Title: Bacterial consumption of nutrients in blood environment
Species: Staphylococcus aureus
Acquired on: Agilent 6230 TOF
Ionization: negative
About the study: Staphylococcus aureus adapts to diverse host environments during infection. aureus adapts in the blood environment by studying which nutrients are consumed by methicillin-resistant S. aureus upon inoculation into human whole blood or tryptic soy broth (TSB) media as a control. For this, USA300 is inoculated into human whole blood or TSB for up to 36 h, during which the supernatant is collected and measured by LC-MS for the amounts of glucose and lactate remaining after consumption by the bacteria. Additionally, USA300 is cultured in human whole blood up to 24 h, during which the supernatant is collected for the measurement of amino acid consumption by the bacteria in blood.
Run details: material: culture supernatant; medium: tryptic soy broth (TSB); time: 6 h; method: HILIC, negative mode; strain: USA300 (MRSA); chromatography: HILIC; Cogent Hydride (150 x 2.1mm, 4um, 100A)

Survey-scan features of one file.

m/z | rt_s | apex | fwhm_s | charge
455.104 | 166 | 1.5e4 | 12 | -
625.223 | 166 | 1.4e4 | 15 | 1
523.090 | 166 | 1.4e4 | 9 | -
1031.143 | 166 | 1.1e4 | 14 | 1
593.987 | 166 | 1.1e4 | 16 | -
567.181 | 166 | 1.1e4 | 23 | -
909.900 | 166 | 9.4e3 | 17 | -
1129.120 | 166 | 7.8e3 | 15 | -
275.049 | 166 | 7.4e3 | 7 | -
282.966 | 166 | 6.6e3 | 12 | -
126.997 | 166 | 6.5e3 | 40 | -
1009.160 | 166 | 6.5e3 | 12 | -
386.037 | 166 | 5.8e3 | 7 | -
1151.103 | 166 | 5.7e3 | 13 | -
1055.890 | 167 | 3.2e4 | 50 | -
474.030 | 167 | 2.0e4 | 17 | -
495.088 | 167 | 1.6e4 | 14 | -
1067.929 | 167 | 6.7e3 | 67 | -
610.146 | 167 | 6.1e3 | 12 | -
142.928 | 168 | 3.1e4 | 87 | -
1057.900 | 168 | 1.5e4 | 36 | -
376.053 | 168 | 1.2e4 | 12 | -
138.859 | 168 | 8.8e3 | 33 | -
959.988 | 168 | 6.3e3 | 92 | -
395.059 | 169 | 2.3e4 | 23 | -
393.073 | 169 | 2.2e4 | 10 | -
441.099 | 169 | 1.5e4 | 8 | -
453.995 | 169 | 1.4e4 | 12 | -
356.018 | 169 | 1.1e4 | 9 | -
611.177 | 169 | 1.1e4 | 10 | -
496.011 | 169 | 8.4e3 | 16 | -
554.243 | 169 | 8.0e3 | 19 | -
173.009 | 169 | 6.7e3 | 38 | -
713.946 | 169 | 6.2e3 | 16 | -
835.190 | 169 | 6.1e3 | 9 | -
556.151 | 169 | 5.7e3 | 18 | -
370.043 | 170 | 4.5e4 | 12 | -
406.075 | 170 | 3.3e4 | 31 | 1
513.194 | 170 | 2.6e4 | 13 | -
231.931 | 170 | 1.9e4 | 106 | -
485.123 | 170 | 1.8e4 | 25 | -
376.055 | 170 | 1.2e4 | 18 | -
514.183 | 170 | 1.1e4 | 16 | -
524.166 | 170 | 9.6e3 | 19 | -
395.118 | 170 | 9.5e3 | 4 | -
314.052 | 170 | 8.5e3 | 23 | -
509.137 | 170 | 6.0e3 | 9 | -
271.989 | 171 | 3.2e4 | 37 | -
338.075 | 171 | 1.6e4 | 12 | -
554.182 | 171 | 1.5e4 | 30 | -
319.088 | 171 | 1.4e4 | 12 | -
423.143 | 171 | 1.3e4 | 6 | -
568.263 | 171 | 1.2e4 | 15 | -
715.231 | 171 | 1.2e4 | 14 | -
362.111 | 171 | 1.1e4 | 13 | -
582.282 | 171 | 1.1e4 | 16 | -
428.116 | 171 | 8.5e3 | 13 | -
372.039 | 171 | 8.5e3 | 9 | -
492.184 | 171 | 8.4e3 | 22 | -
617.253 | 171 | 8.2e3 | 9 | -
933.167 | 171 | 8.1e3 | 15 | -
211.029 | 171 | 7.9e3 | 42 | -
504.152 | 171 | 7.3e3 | 30 | -
494.179 | 171 | 6.9e3 | 14 | -
427.099 | 171 | 6.2e3 | 9 | -
302.097 | 171 | 5.9e3 | 7 | -
385.135 | 172 | 4.3e4 | 14 | -
293.069 | 172 | 2.8e4 | 6 | -
426.157 | 172 | 1.6e4 | 12 | -
455.111 | 172 | 1.5e4 | 4 | -
326.135 | 172 | 1.0e4 | 8 | -
417.078 | 172 | 9.4e3 | 21 | -
515.136 | 172 | 8.8e3 | 21 | -
710.248 | 172 | 7.1e3 | 16 | -
539.139 | 172 | 6.8e3 | 18 | -
565.197 | 172 | 6.6e3 | 9 | -
164.011 | 172 | 6.6e3 | 38 | -
429.111 | 172 | 6.4e3 | 8 | -
287.123 | 172 | 6.4e3 | 5 | -
377.082 | 172 | 6.2e3 | 6 | -
199.000 | 172 | 5.7e3 | 27 | -
445.096 | 172 | 5.6e3 | 11 | -
308.094 | 173 | 2.0e4 | 29 | -
371.043 | 173 | 1.2e4 | 18 | -
462.173 | 173 | 9.2e3 | 17 | -
515.143 | 173 | 8.0e3 | 11 | -
297.005 | 173 | 7.5e3 | 6 | -
526.240 | 173 | 6.0e3 | 14 | -
983.994 | 174 | 1.6e4 | 138 | -
471.113 | 174 | 1.1e4 | 30 | -
248.054 | 174 | 1.0e4 | 9 | -
252.907 | 174 | 9.9e3 | 36 | -
438.167 | 174 | 9.3e3 | 11 | -
453.130 | 174 | 6.5e3 | 9 | -
169.833 | 174 | 6.2e3 | 33 | -
397.093 | 174 | 5.7e3 | 7 | -
209.029 | 175 | 4.8e4 | 49 | -
611.266 | 175 | 4.0e4 | 14 | 1
765.211 | 175 | 2.5e4 | 15 | 1
434.863 | 175 | 2.3e4 | 40 | -
216.927 | 175 | 2.3e4 | 50 | -
336.886 | 175 | 2.0e4 | 43 | -
709.243 | 175 | 1.9e4 | 14 | -
554.822 | 175 | 1.8e4 | 32 | -
885.169 | 175 | 1.4e4 | 15 | -
312.060 | 175 | 1.4e4 | 14 | -
456.845 | 175 | 1.3e4 | 35 | -
674.781 | 175 | 1.3e4 | 19 | -
381.113 | 175 | 1.2e4 | 10 | -
772.758 | 175 | 9.0e3 | 23 | -
1005.127 | 175 | 8.8e3 | 15 | -
353.086 | 175 | 8.2e3 | 13 | -
410.092 | 175 | 7.5e3 | 4 | -
290.088 | 175 | 7.5e3 | 21 | -
111.007 | 175 | 6.2e3 | 23 | -
601.256 | 175 | 5.7e3 | 5 | -
246.064 | 176 | 3.1e4 | 10 | -
388.072 | 176 | 9.1e3 | 8 | -
313.110 | 176 | 5.7e3 | 6 | -
295.016 | 177 | 3.8e4 | 13 | -
787.193 | 177 | 2.2e4 | 16 | 1
295.059 | 177 | 2.1e4 | 12 | -
154.968 | 177 | 1.2e4 | 42 | -
493.242 | 177 | 7.4e3 | 15 | -
516.148 | 177 | 7.2e3 | 4 | -
448.080 | 177 | 7.0e3 | 24 | -
399.010 | 177 | 6.5e3 | 10 | -
1027.106 | 177 | 5.7e3 | 8 | -
251.057 | 177 | 5.7e3 | 10 | -
689.216 | 178 | 1.4e4 | 15 | 1
455.118 | 178 | 1.3e4 | 12 | -
371.117 | 178 | 1.2e4 | 15 | -
576.803 | 178 | 1.0e4 | 34 | -
907.149 | 178 | 9.5e3 | 19 | -
644.285 | 178 | 9.4e3 | 19 | -
507.259 | 178 | 7.5e3 | 16 | -
387.134 | 178 | 7.5e3 | 11 | -
314.056 | 178 | 6.9e3 | 15 | -
591.236 | 178 | 6.7e3 | 12 | -
397.089 | 178 | 6.4e3 | 12 | -
244.066 | 179 | 2.6e4 | 15 | -
526.125 | 179 | 1.9e4 | 10 | 1
181.067 | 179 | 6.7e3 | 12 | -
199.004 | 179 | 6.1e3 | 10 | -
140.931 | 180 | 1.4e4 | 99 | -
540.150 | 180 | 1.1e4 | 8 | -
298.044 | 181 | 2.9e4 | 11 | -
441.104 | 181 | 2.2e4 | 26 | -
539.993 | 181 | 2.1e4 | 16 | -
328.184 | 181 | 1.2e4 | 31 | -
809.174 | 181 | 9.7e3 | 15 | -
297.078 | 181 | 9.0e3 | 23 | -
457.103 | 181 | 8.4e3 | 19 | -
418.003 | 181 | 8.3e3 | 11 | -
914.305 | 181 | 7.4e3 | 11 | 1
496.146 | 181 | 6.5e3 | 17 | -
561.975 | 182 | 2.1e4 | 19 | 1
659.952 | 182 | 1.9e4 | 16 | -
545.118 | 182 | 1.2e4 | 10 | -
496.240 | 182 | 1.2e4 | 17 | -
154.968 | 182 | 1.2e4 | 94 | -
232.940 | 182 | 7.5e3 | 27 | -
1037.999 | 182 | 7.5e3 | 8 | -
236.045 | 183 | 2.6e4 | 13 | -
200.066 | 183 | 8.9e3 | 10 | -
1021.607 | 183 | 7.4e3 | 14 | -
627.216 | 183 | 6.9e3 | 16 | -
83.975 | 184 | 1.5e4 | 53 | -
583.956 | 184 | 1.4e4 | 18 | -
518.200 | 184 | 1.4e4 | 18 | -
681.934 | 184 | 1.2e4 | 19 | -
703.915 | 184 | 1.1e4 | 21 | -
580.202 | 184 | 1.0e4 | 17 | -
689.088 | 184 | 1.0e4 | 15 | -
412.028 | 184 | 9.5e3 | 24 | -
403.143 | 184 | 5.7e3 | 7 | -
482.223 | 185 | 3.1e4 | 15 | 1
443.021 | 185 | 1.9e4 | 20 | 1
434.143 | 185 | 1.3e4 | 16 | -
335.070 | 185 | 1.1e4 | 27 | -
540.157 | 185 | 1.1e4 | 14 | -
779.913 | 185 | 9.7e3 | 17 | -
801.893 | 185 | 9.1e3 | 17 | -
457.110 | 185 | 8.0e3 | 5 | -
84.976 | 185 | 7.1e3 | 45 | -
436.142 | 185 | 5.8e3 | 16 | -
153.867 | 186 | 1.9e4 | 36 | -
466.228 | 186 | 1.8e4 | 14 | -
401.999 | 186 | 1.3e4 | 23 | -
513.219 | 186 | 8.4e3 | 9 | -
269.128 | 186 | 7.2e3 | 28 | -
350.039 | 186 | 7.0e3 | 7 | -
520.195 | 186 | 6.3e3 | 16 | -
672.184 | 186 | 6.2e3 | 12 | -
556.140 | 186 | 6.1e3 | 10 | -
223.042 | 186 | 5.6e3 | 9 | -
699.188 | 187 | 3.9e4 | 24 | 1
124.954 | 187 | 1.5e4 | 97 | -
564.207 | 187 | 1.3e4 | 15 | -
428.157 | 187 | 7.9e3 | 25 | -
